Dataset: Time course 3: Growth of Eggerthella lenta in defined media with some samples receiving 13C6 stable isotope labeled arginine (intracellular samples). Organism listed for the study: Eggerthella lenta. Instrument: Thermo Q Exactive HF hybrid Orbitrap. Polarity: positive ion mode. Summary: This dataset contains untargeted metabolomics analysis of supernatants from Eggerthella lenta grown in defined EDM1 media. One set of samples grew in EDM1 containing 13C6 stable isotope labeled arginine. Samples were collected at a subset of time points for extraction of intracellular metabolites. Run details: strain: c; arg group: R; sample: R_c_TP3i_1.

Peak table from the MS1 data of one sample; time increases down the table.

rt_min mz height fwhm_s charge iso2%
11.16 291.907 3.6e4 11 - -
11.17 95.049 6.3e5 4 - -
11.17 60.045 4.6e5 9 - -
11.17 121.966 1.5e5 54 - -
11.17 77.037 7.0e4 5 - -
11.17 118.069 4.8e4 34 - -
11.19 214.150 3.5e5 6 - -
11.19 74.060 2.4e5 11 - -
11.19 196.180 1.6e5 15 - -
11.19 231.130 7.2e4 26 - -
11.19 159.027 4.9e4 13 - -
11.19 230.086 3.6e4 9 - -
11.20 214.067 2.4e5 3 - -
11.20 355.856 4.7e4 21 - -
11.21 214.145 3.5e5 4 - -
11.21 198.177 2.8e5 37 - -
11.21 73.084 4.1e4 60 - -
11.22 214.112 3.0e5 7 - -
11.22 196.156 8.4e4 29 - -
11.23 60.045 5.3e5 5 - -
11.23 213.969 5.5e4 9 - -
11.23 159.121 3.7e4 26 - -
11.24 90.055 5.5e5 13 - -
11.24 70.065 2.5e5 22 - -
11.24 231.111 1.7e5 4 - -
11.24 78.042 6.0e4 3 - -
11.24 215.077 4.9e4 4 - -
11.24 80.050 3.6e4 17 - -
11.25 72.937 5.3e4 37 - -
11.27 86.060 4.0e5 11 - -
11.27 215.150 4.4e4 12 - -
11.27 271.917 3.7e4 12 - -
11.28 74.060 2.9e5 5 - -
11.28 88.076 2.5e5 9 - -
11.28 158.024 2.1e5 5 - -
11.28 198.196 6.6e4 9 - -
11.28 155.118 3.9e4 19 - -
11.30 200.074 5.9e4 27 - -
11.30 216.073 5.4e4 9 - -
11.30 78.042 5.4e4 4 - -
11.30 218.084 3.9e4 48 - -
11.30 147.984 3.9e4 28 - -
11.32 86.060 3.6e5 3 - -
11.32 195.123 6.3e4 25 - -
11.32 196.222 5.5e4 18 - -
11.32 518.318 4.4e4 12 - -
11.32 206.067 4.1e4 13 - -
11.34 214.060 1.2e5 9 - -
11.34 140.996 7.2e4 9 - -
11.34 196.122 4.7e4 7 - -
11.35 213.974 5.4e4 33 - -
11.35 213.867 3.6e4 5 - -
11.37 88.076 2.2e5 4 - -
11.39 198.177 2.4e5 15 - -
11.39 120.066 1.8e5 12 - -
11.39 119.086 8.1e4 23 - -
11.39 196.156 8.0e4 5 - -
11.39 159.027 5.3e4 12 - -
11.39 172.097 3.8e4 15 - -
11.39 100.078 3.6e4 14 - -
11.40 196.166 3.2e5 6 - -
11.40 215.077 5.0e4 6 - -
11.40 200.074 4.9e4 5 - -
11.41 214.033 3.5e5 3 - -
11.41 78.042 6.9e4 5 - -
11.42 60.045 4.2e5 3 - -
11.42 214.210 4.9e4 11 - -
11.44 213.972 4.9e4 8 - -
11.45 90.055 5.2e5 9 - -
11.45 214.148 3.6e5 6 1 -
11.45 74.060 3.0e5 6 - -
11.45 196.183 6.9e4 24 - -
11.45 69.045 3.8e4 13 - -
11.46 84.960 3.7e5 9 - -
11.46 214.119 1.5e5 5 - -
11.46 196.178 1.4e5 4 - -
11.46 100.039 1.2e5 60 - -
11.46 158.035 5.6e4 24 - -
11.46 159.027 5.3e4 7 - -
11.47 214.031 3.7e5 9 - -
11.47 214.045 7.3e4 18 - -
11.47 196.153 6.3e4 17 - -
11.47 195.123 5.0e4 13 - -
11.49 119.086 7.1e4 8 - -
11.50 60.045 5.2e5 9 1 -
11.52 214.133 8.4e4 4 - -
11.53 95.049 6.1e5 7 - -
11.53 196.180 1.5e5 23 - -
11.53 158.962 1.5e5 35 - -
11.53 198.195 6.8e4 14 - -
11.53 214.312 4.4e4 6 - -
11.54 102.055 9.0e4 43 - -
11.54 178.035 3.7e4 42 - -
11.55 188.129 4.0e4 4 - -
11.56 214.032 3.8e5 22 - -
11.56 220.170 4.1e4 9 - -
11.56 606.872 3.7e4 9 - -
11.57 214.060 1.5e5 8 - -
11.57 518.318 3.7e4 13 - -
11.58 86.060 4.0e5 11 - -
11.58 198.177 2.3e5 7 - -
11.58 214.049 1.1e5 14 - -
11.58 119.085 8.1e4 4 - -
11.59 84.044 1.7e5 32 - -
11.59 84.081 1.6e5 61 - -
11.59 196.152 5.4e4 24 - -
11.59 215.077 5.4e4 7 - -
11.59 214.211 4.2e4 8 - -
11.60 214.116 1.7e5 5 - -
11.60 140.997 4.5e4 5 - -
11.62 60.045 4.3e5 7 - -
11.62 214.067 3.1e5 3 - -
11.62 214.056 1.3e5 7 - -
11.63 214.043 6.0e4 4 - -
11.63 214.312 4.3e4 4 - -
11.63 88.022 4.2e4 12 - -
11.64 214.029 3.0e5 7 - -
11.64 84.960 2.8e5 4 - -
11.64 70.065 2.2e5 14 - -
11.64 100.112 1.5e5 93 - -
11.64 214.119 1.2e5 4 - -
11.64 195.123 6.1e4 10 - -
11.65 61.040 2.6e5 5 - -
11.66 214.145 3.5e5 11 1 -
11.66 214.127 9.8e4 25 - -
11.66 234.956 3.8e4 3 - -
11.67 86.060 4.8e5 20 - -
11.67 88.076 2.9e5 7 - -
11.67 214.035 2.3e5 11 - -
11.67 197.169 5.1e4 5 - -
11.67 100.078 3.6e4 6 - -
11.70 84.960 3.0e5 4 - -
11.70 198.177 2.0e5 8 - -
11.72 90.055 5.2e5 3 - -
11.72 215.104 1.2e5 16 - -
11.72 219.048 6.6e4 11 - -
11.72 159.027 5.8e4 10 - -
11.72 152.128 4.3e4 41 - -
11.72 606.871 3.9e4 7 - -
11.72 73.089 3.6e4 8 - -
11.73 182.190 3.7e4 20 - -
11.74 119.086 7.7e4 9 - -
11.74 200.164 4.4e4 3 - -
11.75 84.081 1.7e5 3 - -
11.75 195.122 4.9e4 12 - -
11.75 173.128 3.7e4 24 - -
11.76 198.181 1.8e5 7 - -
11.76 216.074 9.8e4 13 - -
11.76 219.048 5.5e4 4 - -
11.76 229.200 5.2e4 6 - -
11.77 196.180 1.5e5 12 - -
11.77 105.954 1.1e5 4 - -
11.77 158.035 5.8e4 15 - -
11.77 213.967 5.4e4 25 - -
11.77 147.984 3.8e4 18 - -
11.78 78.042 6.3e4 9 - -
11.78 196.221 5.8e4 8 - -
11.79 540.331 4.0e4 18 - -
11.81 214.140 7.8e4 8 - -
11.81 214.132 7.0e4 11 - -
11.81 628.384 4.4e4 45 - -
11.82 84.960 2.7e5 12 - -
11.82 158.019 7.4e4 18 - -
11.82 230.085 4.2e4 10 - -
11.85 77.037 8.5e4 22 - -
11.86 159.026 4.5e4 5 - -
11.87 196.183 6.4e4 14 - -
11.87 78.042 5.5e4 8 - -
11.88 74.060 2.7e5 3 - -
11.89 90.055 5.0e5 10 - -
11.89 61.040 2.7e5 15 - -
11.89 196.219 5.0e4 5 - -
11.90 64.016 6.8e4 7 - -
11.90 227.219 3.9e4 5 - -
11.91 200.074 6.2e4 32 - -
11.94 95.049 6.0e5 4 - -
11.94 90.055 4.9e5 6 - -
11.94 214.149 3.5e5 9 - -
11.94 494.813 1.2e5 3 - -
11.96 196.153 5.8e4 8 - -
11.96 133.032 3.6e4 12 - -
11.97 198.181 1.8e5 5 - -
